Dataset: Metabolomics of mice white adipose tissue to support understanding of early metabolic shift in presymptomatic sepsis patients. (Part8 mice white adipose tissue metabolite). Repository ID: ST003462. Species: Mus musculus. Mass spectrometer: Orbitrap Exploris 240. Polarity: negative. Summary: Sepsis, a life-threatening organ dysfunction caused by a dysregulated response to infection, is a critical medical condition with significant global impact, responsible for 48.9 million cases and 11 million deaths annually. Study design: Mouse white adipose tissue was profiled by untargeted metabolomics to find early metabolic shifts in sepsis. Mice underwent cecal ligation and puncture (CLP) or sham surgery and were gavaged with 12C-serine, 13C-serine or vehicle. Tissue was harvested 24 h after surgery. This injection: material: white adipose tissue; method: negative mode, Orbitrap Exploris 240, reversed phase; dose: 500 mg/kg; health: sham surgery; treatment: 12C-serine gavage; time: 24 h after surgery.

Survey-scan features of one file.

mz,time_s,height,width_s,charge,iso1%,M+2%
349.837,318,4.6e4,15,-,-,-
611.718,318,4.3e4,26,-,-,-
724.703,318,3.0e4,10,-,-,-
214.880,318,2.9e4,17,-,-,-
262.858,318,2.7e4,48,-,-,-
656.715,319,9.6e4,25,-,-,-
482.790,319,8.4e4,33,-,-,-
337.861,319,4.1e4,33,-,-,-
244.884,319,2.7e4,24,-,-,-
224.895,319,5.7e4,25,-,-,-
512.794,319,3.9e4,26,-,-,-
534.780,319,2.7e4,25,-,-,-
486.787,320,2.7e4,46,-,-,-
283.068,321,1.0e5,3,-,-,-
257.914,321,8.5e4,90,-,-,-
554.720,321,5.9e4,33,-,-,-
335.862,321,5.6e4,33,-,-,-
252.830,321,2.9e4,22,-,-,-
622.707,321,2.8e4,18,-,-,-
338.859,321,1.1e5,86,-,-,-
320.886,321,8.0e4,48,-,-,-
556.719,322,3.9e4,41,-,-,-
93.909,322,3.2e4,14,-,-,-
213.873,323,1.0e5,26,-,-,-
248.904,323,9.5e4,25,-,-,-
252.916,323,7.9e4,25,-,-,-
143.884,323,6.0e4,26,-,-,-
169.925,323,6.0e4,25,-,-,-
275.918,323,4.5e4,25,-,-,-
219.951,323,3.5e4,24,-,-,-
646.686,323,2.7e4,16,-,-,-
238.937,323,2.7e4,22,-,-,-
293.885,324,9.8e4,25,-,-,-
304.909,324,2.6e4,25,-,-,-
183.848,325,1.0e5,30,-,-,-
197.890,325,1.0e5,27,-,-,-
153.900,325,9.7e4,23,-,-,-
328.828,325,7.7e4,26,1,16,-
316.801,325,7.4e4,26,-,-,-
318.798,325,5.0e4,18,-,-,-
178.880,325,4.5e4,26,-,-,-
466.817,325,4.2e4,26,-,-,-
298.835,325,4.1e4,23,-,-,-
325.833,325,3.5e4,26,-,-,-
275.906,325,3.1e4,36,-,-,-
534.805,325,3.0e4,10,-,-,-
228.960,325,3.0e4,19,-,-,-
168.836,326,7.6e4,57,-,-,-
476.777,326,5.6e4,23,-,-,-
267.848,326,4.7e4,75,-,-,-
472.834,326,4.5e4,23,-,-,-
408.789,326,4.0e4,26,-,-,-
283.856,326,7.2e4,25,-,-,-
235.858,326,4.6e4,14,-,-,-
242.852,326,3.8e4,27,-,-,-
213.915,327,1.1e5,25,-,-,-
133.907,327,1.0e5,9,-,-,-
157.899,327,6.4e4,24,-,-,-
122.894,327,5.9e4,26,-,-,-
533.775,327,5.7e4,45,-,-,-
265.890,327,5.4e4,26,-,-,-
289.934,327,4.7e4,20,-,-,-
150.876,327,4.3e4,20,-,-,-
136.903,327,3.7e4,26,-,-,-
375.843,327,3.5e4,55,-,-,-
326.903,327,3.0e4,26,-,-,-
148.879,328,1.1e5,26,-,-,-
189.870,328,9.1e4,26,-,-,-
242.888,328,7.9e4,25,-,-,-
203.886,328,7.3e4,24,-,-,-
279.905,328,6.3e4,25,-,-,-
119.908,328,5.6e4,4,-,-,-
234.924,328,5.3e4,24,-,-,-
185.875,328,4.6e4,25,-,-,-
157.863,328,4.4e4,26,-,-,-
340.854,328,4.4e4,14,-,-,-
500.785,328,3.8e4,25,-,-,-
253.919,328,3.5e4,23,-,-,-
130.937,328,2.7e4,3,-,-,-
228.846,329,8.4e4,26,-,-,-
243.890,329,5.5e4,33,-,-,-
233.861,329,4.4e4,25,-,-,-
420.841,329,3.2e4,26,-,-,-
174.828,329,2.8e4,54,-,-,-
334.864,329,5.8e4,26,-,-,-
98.907,329,4.7e4,27,-,-,-
154.974,329,2.9e4,2,-,-,-
204.897,329,2.7e4,6,-,-,-
138.907,330,1.1e5,35,-,-,-
163.929,330,7.9e4,8,-,-,-
112.040,330,7.9e4,3,-,-,-
334.880,330,4.6e4,8,-,-,-
305.870,330,3.6e4,10,-,-,-
294.841,330,2.9e4,6,-,-,-
766.039,331,1.3e5,3,1,29,-
429.978,331,1.0e5,4,-,-,-
503.152,331,8.2e4,3,-,-,-
265.023,331,8.0e4,4,-,-,-
507.164,331,7.0e4,3,-,-,-
556.166,331,6.0e4,3,-,-,-
621.913,331,4.5e4,4,-,-,-
199.007,331,4.5e4,4,-,-,-
344.006,331,3.2e4,3,-,-,-
322.048,331,3.2e4,3,-,-,-
180.034,331,3.1e4,7,-,-,-
737.037,331,3.0e4,4,-,-,-
338.830,331,2.7e4,10,-,-,-
229.937,331,1.4e5,3,-,-,-
240.109,331,1.3e5,3,-,-,-
157.931,331,1.2e5,3,-,-,-
185.947,331,1.1e5,3,-,-,-
316.057,331,1.1e5,3,-,-,-
458.153,331,1.0e5,3,-,-,-
306.028,331,1.0e5,3,-,-,-
322.998,331,9.4e4,4,-,-,-
718.230,331,9.4e4,3,-,-,-
143.952,331,9.3e4,3,-,-,-
302.080,331,9.0e4,3,-,-,-
299.919,331,8.9e4,6,-,-,-
203.082,331,7.6e4,4,-,-,-
175.942,331,7.6e4,3,-,-,-
508.010,331,7.6e4,3,-,-,-
473.988,331,7.4e4,4,-,-,-
309.984,331,6.4e4,4,-,-,-
189.940,331,6.2e4,4,-,-,-
141.936,331,5.0e4,3,-,-,-
346.007,331,4.8e4,3,-,-,-
191.020,331,4.6e4,5,-,-,-
465.954,331,4.4e4,3,-,-,-
280.029,331,4.2e4,3,-,-,-
334.097,331,4.2e4,3,-,-,-
474.977,331,3.6e4,3,-,-,-
343.007,331,3.3e4,3,-,-,-
201.071,331,3.2e4,9,-,-,-
203.074,331,3.2e4,4,-,-,-
543.970,331,3.0e4,3,-,-,-
221.903,331,2.8e4,4,-,-,-
134.047,331,2.7e4,14,-,-,-
202.073,331,2.7e4,6,-,-,-
591.106,332,1.3e5,3,1,20,-
241.083,332,1.1e5,3,-,-,-
433.133,332,1.1e5,3,-,-,-
262.018,332,1.1e5,3,-,-,-
288.091,332,1.1e5,4,-,-,-
325.014,332,1.0e5,4,-,-,-
305.989,332,9.8e4,4,-,-,-
399.172,332,9.8e4,3,-,-,-
277.060,332,9.5e4,3,-,-,-
301.988,332,7.7e4,3,-,-,-
272.047,332,7.7e4,3,-,-,-
378.008,332,7.0e4,4,-,-,-
290.057,332,6.9e4,3,-,-,-
113.989,332,6.7e4,7,-,-,-
287.088,332,5.9e4,3,-,-,-
441.167,332,5.6e4,3,-,-,-
316.018,332,5.5e4,3,-,-,-
186.934,332,5.1e4,4,-,-,-
118.993,332,4.6e4,7,-,-,-
448.010,332,4.5e4,3,-,-,-
324.065,332,3.4e4,3,-,-,-
75.009,332,3.3e4,33,-,-,-
298.984,333,1.3e5,5,-,-,-
335.042,333,1.3e5,4,-,-,-
557.154,333,1.1e5,3,-,-,-
355.076,333,9.8e4,4,-,-,-
306.009,333,6.5e4,4,-,-,-
271.059,333,4.7e4,3,-,-,-
364.053,333,4.4e4,4,-,-,-
590.100,333,3.7e4,3,-,-,-
549.135,333,3.5e4,3,-,-,-
283.050,333,2.8e4,3,-,-,-
320.013,333,2.7e4,3,-,-,-
431.037,333,1.3e5,3,-,-,-
375.003,333,1.0e5,3,-,-,-
339.838,333,7.3e4,29,-,-,-
453.954,333,4.7e4,4,-,-,-
454.027,333,4.1e4,4,-,-,-
341.835,333,3.3e4,6,-,-,-
386.004,333,2.9e4,4,-,-,-
256.955,334,1.1e5,52,-,-,-
204.897,334,4.5e4,3,-,-,-
210.950,334,4.0e4,20,-,-,-
168.836,335,1.1e5,69,-,-,-
179.981,335,3.6e4,41,-,-,-
344.866,335,3.3e4,18,-,-,-
191.855,335,2.7e4,3,-,-,-
231.871,335,1.1e5,90,-,-,-
169.907,335,3.7e4,17,-,-,-
187.873,336,1.3e5,66,-,-,-
197.808,336,1.1e5,15,-,-,-
199.899,336,1.0e5,38,-,-,-
133.906,336,8.7e4,3,-,-,-
163.941,336,8.2e4,28,-,-,-
195.811,336,7.7e4,28,-,-,-
199.805,336,5.4e4,13,-,-,-
255.822,337,8.4e4,59,-,-,-
189.870,337,8.0e4,66,-,-,-
157.863,337,4.1e4,21,-,-,-
265.890,337,3.9e4,21,-,-,-
228.960,337,3.3e4,17,-,-,-
